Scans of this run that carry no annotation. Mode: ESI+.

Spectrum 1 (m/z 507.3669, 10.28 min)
# DOMINANT, >50%
505.350,507.370
# MAJOR, 15-50%
133.088,395.237,458.273
# MINOR, 4-15%
117.069,140.961,162.046,200.137,213.172,305.015,337.176,371.162,393.264

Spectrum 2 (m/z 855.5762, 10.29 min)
# DOMINANT, >50%
855.580
# MAJOR, 15-50%
415.222,688.480,798.532
# MINOR, 4-15%
117.091,143.097,433.244,437.304,516.332,548.460,567.151,572.394,662.285,683.426

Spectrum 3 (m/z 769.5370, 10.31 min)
# DOMINANT, >50%
769.533
# MAJOR, 15-50%
185.113,191.109,227.820,302.250,314.140,334.164,377.821,421.265,430.298,600.355,603.430,605.400,757.403

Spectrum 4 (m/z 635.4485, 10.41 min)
# DOMINANT, >50%
633.431,635.448
# MAJOR, 15-50%
118.014,173.115,228.964,302.149,521.310,521.428,523.315,632.423,633.494
# MINOR, 4-15%
162.051,419.224,522.305

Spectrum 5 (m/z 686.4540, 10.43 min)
# DOMINANT, >50%
519.365,683.496,686.457
# MAJOR, 15-50%
182.080,264.159,306.139,309.131,335.217,391.278,407.233,520.369,574.336,626.439,684.504

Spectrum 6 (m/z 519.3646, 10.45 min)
# DOMINANT, >50%
519.361
# MAJOR, 15-50%
363.170,407.243
# MINOR, 4-15%
90.978,120.985,133.096,151.116,166.163,226.953,408.255,409.251,517.335,517.381,517.540

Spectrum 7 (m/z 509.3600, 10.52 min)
# DOMINANT, >50%
509.360
# MAJOR, 15-50%
397.237
# MINOR, 4-15%
162.051,183.125,200.127,242.849,257.798,294.257,308.227,318.784,371.165,398.245,506.333,507.379

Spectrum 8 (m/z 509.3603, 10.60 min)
# DOMINANT, >50%
509.357
# MAJOR, 15-50%
397.232
# MINOR, 4-15%
107.973,177.111,184.887,254.260,271.725,397.273,398.228,398.272,399.240,467.337,468.318,507.322

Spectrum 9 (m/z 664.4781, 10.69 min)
# DOMINANT, >50%
552.358,661.463,664.471
# MAJOR, 15-50%
260.136,311.295,326.775,380.208,446.709,508.365,510.658,511.557,553.350,607.432,662.461

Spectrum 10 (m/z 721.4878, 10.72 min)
# DOMINANT, >50%
719.470,721.494
# MAJOR, 15-50%
221.080,577.518,578.516,609.355
# MINOR, 4-15%
95.082,97.107,107.969,215.141,247.275,339.149,577.574,579.521

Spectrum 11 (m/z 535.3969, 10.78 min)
# DOMINANT, >50%
282.279,535.396
# MAJOR, 15-50%
161.018,162.993,175.033,281.294,283.285,299.305,299.332,532.381
# MINOR, 4-15%
134.018,200.955,308.199,533.310

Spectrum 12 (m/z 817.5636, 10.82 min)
# DOMINANT, >50%
814.532,815.540,817.562
# MAJOR, 15-50%
240.834,290.186,293.175,320.141,644.409,664.288,755.519,756.538,775.268,815.025,816.045

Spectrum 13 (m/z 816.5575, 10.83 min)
# DOMINANT, >50%
814.530,815.034,816.556
# MAJOR, 15-50%
320.148,360.147
# MINOR, 4-15%
87.047,203.124,259.155,293.167,360.174,379.169,392.299,464.313,802.289

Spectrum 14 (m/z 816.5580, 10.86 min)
# DOMINANT, >50%
816.557
# MAJOR, 15-50%
293.170,814.537
# MINOR, 4-15%
162.053,226.949,247.115,252.125,265.116,283.118,348.952,363.225,591.656,756.555,815.034

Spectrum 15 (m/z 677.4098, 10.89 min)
# DOMINANT, >50%
677.413
# MAJOR, 15-50%
98.984,120.003,176.062,222.116,300.986,308.154,328.795,335.195,424.379,509.267,605.387,631.403,675.476

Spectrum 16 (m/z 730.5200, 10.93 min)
# DOMINANT, >50%
730.522
# MAJOR, 15-50%
728.506
# MINOR, 4-15%
107.962,118.086,157.124,175.035,206.142,221.142,237.076,322.866,621.368,673.461,685.427,727.974

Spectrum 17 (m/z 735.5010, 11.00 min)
# DOMINANT, >50%
735.501
# MAJOR, 15-50%
239.091,675.488,731.534,732.529,733.485
# MINOR, 4-15%
221.081,226.950,255.090,257.101,297.100,622.366,623.374,673.463

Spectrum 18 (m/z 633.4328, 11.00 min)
# DOMINANT, >50%
633.434
# MAJOR, 15-50%
157.124,521.311,522.313,631.406
# MINOR, 4-15%
107.084,135.044,158.961,191.037,226.954,327.182,409.177,523.320,524.331

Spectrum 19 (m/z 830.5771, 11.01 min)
# DOMINANT, >50%
830.574
# MAJOR, 15-50%
117.090,203.125,258.165,332.156,828.568
# MINOR, 4-15%
124.088,265.913,306.179,313.121,343.780,555.763,649.452,701.428

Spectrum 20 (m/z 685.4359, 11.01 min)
# DOMINANT, >50%
685.434
# MAJOR, 15-50%
107.082,201.076,211.087,219.072,223.066,226.953,273.185,294.097,295.114,299.062,355.071,419.271,615.518

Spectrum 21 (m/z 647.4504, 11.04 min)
# DOMINANT, >50%
647.451
# MAJOR, 15-50%
211.060,229.069,286.143,587.426
# MINOR, 4-15%
149.059,193.049,304.154,322.165,378.229,475.305,535.326,536.326,588.433

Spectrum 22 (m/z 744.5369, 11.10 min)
# DOMINANT, >50%
744.539
# MAJOR, 15-50%
164.008,742.522
# MINOR, 4-15%
132.103,234.169,249.076,262.141,291.264,348.133,395.243,402.261,502.294,666.525,688.508

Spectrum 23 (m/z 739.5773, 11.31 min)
# DOMINANT, >50%
308.147
# MAJOR, 15-50%
164.013,200.113,211.061,234.149,288.118,294.199,307.132,309.145,326.161,484.353,682.505,735.450,737.469

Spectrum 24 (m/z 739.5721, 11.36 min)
# DOMINANT, >50%
308.149
# MAJOR, 15-50%
164.011,251.091,306.131,309.154,572.391,575.428,576.439,630.408,735.468,737.467,739.561
# MINOR, 4-15%
211.070,599.499

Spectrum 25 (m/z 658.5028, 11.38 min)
# DOMINANT, >50%
656.487,658.503
# MAJOR, 15-50%
544.359,546.378
# MINOR, 4-15%
162.049,197.080,225.077,432.235,434.248,477.325,545.369,547.381
# TRACE, <4%
132.101,437.217

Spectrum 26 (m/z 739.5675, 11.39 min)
# DOMINANT, >50%
308.151,575.427,576.437
# MAJOR, 15-50%
262.141,309.156,310.151,391.289,463.323,551.512,615.492,639.384,682.506,737.539,739.565

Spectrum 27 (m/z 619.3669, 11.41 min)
# DOMINANT, >50%
619.368
# MAJOR, 15-50%
136.039,175.033,216.919,217.196,279.973,310.030,506.999,573.374,616.576
# MINOR, 4-15%
160.033,177.066,201.765,271.116

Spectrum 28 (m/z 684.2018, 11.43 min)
# DOMINANT, >50%
239.097,359.027,429.089
# MAJOR, 15-50%
221.083,243.091,299.059,341.016,343.001,355.069,356.072,357.070,360.022,430.090,431.087

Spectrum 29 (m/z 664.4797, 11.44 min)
# DOMINANT, >50%
661.464,662.468
# MAJOR, 15-50%
664.478
# MINOR, 4-15%
186.120,191.061,225.074,226.949,264.122,362.930,374.046,419.192,510.558,601.431,662.573

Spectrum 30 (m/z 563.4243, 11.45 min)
# DOMINANT, >50%
563.423
# MAJOR, 15-50%
226.948,243.940,282.275,309.322,310.311,451.294,515.321,560.371,560.510,561.321
# MINOR, 4-15%
90.976,452.308,561.552

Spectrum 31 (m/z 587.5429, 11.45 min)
# DOMINANT, >50%
587.545
# MINOR, 4-15%
158.968,171.140,175.953,181.122,296.209,315.022,324.893,346.778,405.150,459.325,461.260,524.339,547.370

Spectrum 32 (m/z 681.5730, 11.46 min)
# DOMINANT, >50%
355.068,359.025,429.087
# MAJOR, 15-50%
149.042,221.080,225.041,239.093,264.119,285.010,299.057,341.013,356.071,357.064,679.402

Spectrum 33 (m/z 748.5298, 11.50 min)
# DOMINANT, >50%
748.534
# MAJOR, 15-50%
251.092,308.142,576.388,666.522,667.531,688.509,689.513,690.523,702.389,703.388,744.538,745.551,746.533

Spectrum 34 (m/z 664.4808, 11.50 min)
# DOMINANT, >50%
661.465,662.467,664.481
# MAJOR, 15-50%
226.951,510.560,511.557,660.514
# MINOR, 4-15%
157.126,207.072,257.159,389.253,498.556,549.337,585.689

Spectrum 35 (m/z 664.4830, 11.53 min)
# DOMINANT, >50%
225.078,661.464,662.468,664.480
# MAJOR, 15-50%
49.070,158.965,207.061,226.952,227.089,323.954,510.562,551.352,601.446,603.460

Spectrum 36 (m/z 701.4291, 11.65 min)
# DOMINANT, >50%
701.434
# MAJOR, 15-50%
215.144,226.949,452.282,456.269,537.272,698.453
# MINOR, 4-15%
158.988,197.113,445.270,445.396,503.095,582.342,661.081

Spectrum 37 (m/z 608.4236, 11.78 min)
# DOMINANT, >50%
608.422
# MINOR, 4-15%
164.157,198.120,327.339,341.373,418.416,465.195,470.505,475.490,504.325,565.596,593.156,605.400,605.417

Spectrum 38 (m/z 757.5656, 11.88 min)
# DOMINANT, >50%
757.565
# MAJOR, 15-50%
247.825,515.381,645.461
# MINOR, 4-15%
177.071,177.116,219.089,231.062,341.014,364.837,373.927,439.149,516.392,755.622

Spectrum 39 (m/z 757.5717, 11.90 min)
# DOMINANT, >50%
757.572
# MINOR, 4-15%
86.095,121.099,186.121,197.077,226.964,329.260,355.078,467.329,553.246,645.454,691.514,702.467,727.460

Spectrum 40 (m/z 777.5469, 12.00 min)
# DOMINANT, >50%
775.528,777.546
# MAJOR, 15-50%
175.075,176.061,184.886,198.085,203.071,207.106,267.087,285.100,301.901,322.206,505.886,718.531

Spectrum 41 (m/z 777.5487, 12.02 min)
# DOMINANT, >50%
775.526,777.551
# MAJOR, 15-50%
218.918,267.086,285.100,439.146,665.416,774.800
# MINOR, 4-15%
135.003,158.015,181.954,242.279,341.163,413.010

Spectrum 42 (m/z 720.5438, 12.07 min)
# DOMINANT, >50%
720.547
# MAJOR, 15-50%
496.292,498.290,608.416
# MINOR, 4-15%
124.022,162.048,233.020,242.848,313.037,437.281,442.236,459.137,497.285,548.402

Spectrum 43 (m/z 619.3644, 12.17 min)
# DOMINANT, >50%
619.368
# MAJOR, 15-50%
158.967,162.046,616.576,617.466
# MINOR, 4-15%
87.045,130.974,177.010,204.064,282.830,317.229,375.008,573.363,617.385

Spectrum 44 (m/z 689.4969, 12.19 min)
# DOMINANT, >50%
689.496
# MAJOR, 15-50%
135.914,176.060,391.921,447.339,466.280,577.365,686.448,687.544
# MINOR, 4-15%
212.237,216.921,266.990,418.782,508.979

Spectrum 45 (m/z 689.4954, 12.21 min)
# DOMINANT, >50%
689.497
# MAJOR, 15-50%
577.370
# MINOR, 4-15%
158.960,226.949,309.200,371.168,422.091,465.245,551.497,578.365,655.942,672.511,686.440,686.533

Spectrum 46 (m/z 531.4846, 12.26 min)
# DOMINANT, >50%
531.484
# MAJOR, 15-50%
90.975,158.964,226.952
# MINOR, 4-15%
87.117,90.992,163.105,175.037,176.065,184.899,205.102,295.220,473.382,485.364

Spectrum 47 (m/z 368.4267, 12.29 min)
# DOMINANT, >50%
368.427
# MAJOR, 15-50%
324.329
# MINOR, 4-15%
95.086,122.101,125.054,130.985,162.049,184.892,188.074,226.261,227.225,232.108,260.818,325.338

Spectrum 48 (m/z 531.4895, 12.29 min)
# DOMINANT, >50%
531.489
# MAJOR, 15-50%
90.977,158.963,175.031,483.421
# MINOR, 4-15%
135.013,148.944,158.028,162.052,226.956,238.893,319.048,515.273,529.465

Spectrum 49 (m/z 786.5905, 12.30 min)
# DOMINANT, >50%
786.591
# MAJOR, 15-50%
376.186,784.573
# MINOR, 4-15%
157.126,175.039,200.118,203.130,259.930,352.798,479.312,532.756,672.464,707.179,784.695

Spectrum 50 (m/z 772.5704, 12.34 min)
# DOMINANT, >50%
772.568
# MAJOR, 15-50%
151.073,158.966,164.006,226.951,268.084,318.893,322.213,327.214,340.142,391.279,392.282,671.117,703.020

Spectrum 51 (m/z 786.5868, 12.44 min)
# DOMINANT, >50%
786.588
# MINOR, 4-15%
161.127,182.078,200.117,226.953,235.091,247.145,294.927,297.089,337.219,675.461,764.175,784.365,784.568

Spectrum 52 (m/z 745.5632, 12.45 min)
# DOMINANT, >50%
745.558
# MINOR, 4-15%
216.925,240.055,290.851,319.199,338.202,342.887,394.268,404.974,406.945,408.101,665.429,721.949,742.482

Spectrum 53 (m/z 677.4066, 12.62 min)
# DOMINANT, >50%
677.405
# MAJOR, 15-50%
216.922,675.529
# MINOR, 4-15%
135.002,184.894,206.042,217.940,300.014,325.278,371.178,438.183,473.818,543.228,641.467

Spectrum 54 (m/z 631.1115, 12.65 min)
# DOMINANT, >50%
226.953
# MAJOR, 15-50%
90.974,131.080,158.963,159.965,172.053,175.041,200.964,227.958,310.928,319.167,427.275,629.506,631.117

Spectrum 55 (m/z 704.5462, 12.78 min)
# DOMINANT, >50%
226.948,286.143,304.154,434.289
# MAJOR, 15-50%
158.960,245.121,281.145,322.164,323.166,389.282,416.270,435.297,591.388,592.431

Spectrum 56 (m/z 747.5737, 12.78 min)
# DOMINANT, >50%
747.576
# MAJOR, 15-50%
745.559
# MINOR, 4-15%
95.082,175.051,242.274,273.297,302.813,422.873,524.316,551.292,560.432,574.592,744.143,744.865

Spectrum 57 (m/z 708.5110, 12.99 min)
# DOMINANT, >50%
495.266,551.326,607.393,663.453
# MAJOR, 15-50%
496.273,552.329,608.392,609.397,664.460
# MINOR, 4-15%
350.158,439.189,553.331,665.460,705.517

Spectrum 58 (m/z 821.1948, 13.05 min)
# DOMINANT, >50%
685.256,686.261
# MAJOR, 15-50%
687.254,688.258
# MINOR, 4-15%
156.070,156.099,160.096,161.976,201.069,226.892,277.113,686.350,703.256,818.428

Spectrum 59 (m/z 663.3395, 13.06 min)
# DOMINANT, >50%
495.180,551.235
# MAJOR, 15-50%
439.125,496.181,552.236,607.285,608.289,663.335
# MINOR, 4-15%
440.130,497.190,510.471
# TRACE, <4%
307.058,553.246,609.295

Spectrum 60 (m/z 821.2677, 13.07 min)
# DOMINANT, >50%
685.317
# MAJOR, 15-50%
686.318,687.329
# MINOR, 4-15%
158.062,158.100,158.126,273.920,322.990,473.746,523.370,537.299,685.403,686.701,704.322

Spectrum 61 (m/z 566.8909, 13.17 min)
# DOMINANT, >50%
158.963,226.951
# MAJOR, 15-50%
90.977,244.296,327.352,412.417,564.608
# MINOR, 4-15%
158.828,219.906,293.011,362.928,430.141,432.097,523.680

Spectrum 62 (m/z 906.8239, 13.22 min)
# DOMINANT, >50%
226.950,362.926,430.913
# MAJOR, 15-50%
242.282,431.901,498.899,554.606,566.892,577.315,577.518,634.873,635.875,663.447,903.108

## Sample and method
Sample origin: Achromobacter xylosoxidans
Instrument: maXis
Preparation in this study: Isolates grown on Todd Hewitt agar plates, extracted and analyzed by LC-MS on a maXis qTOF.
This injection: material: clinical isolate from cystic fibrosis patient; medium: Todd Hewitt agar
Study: CF Strains Todd Hewitt Agar
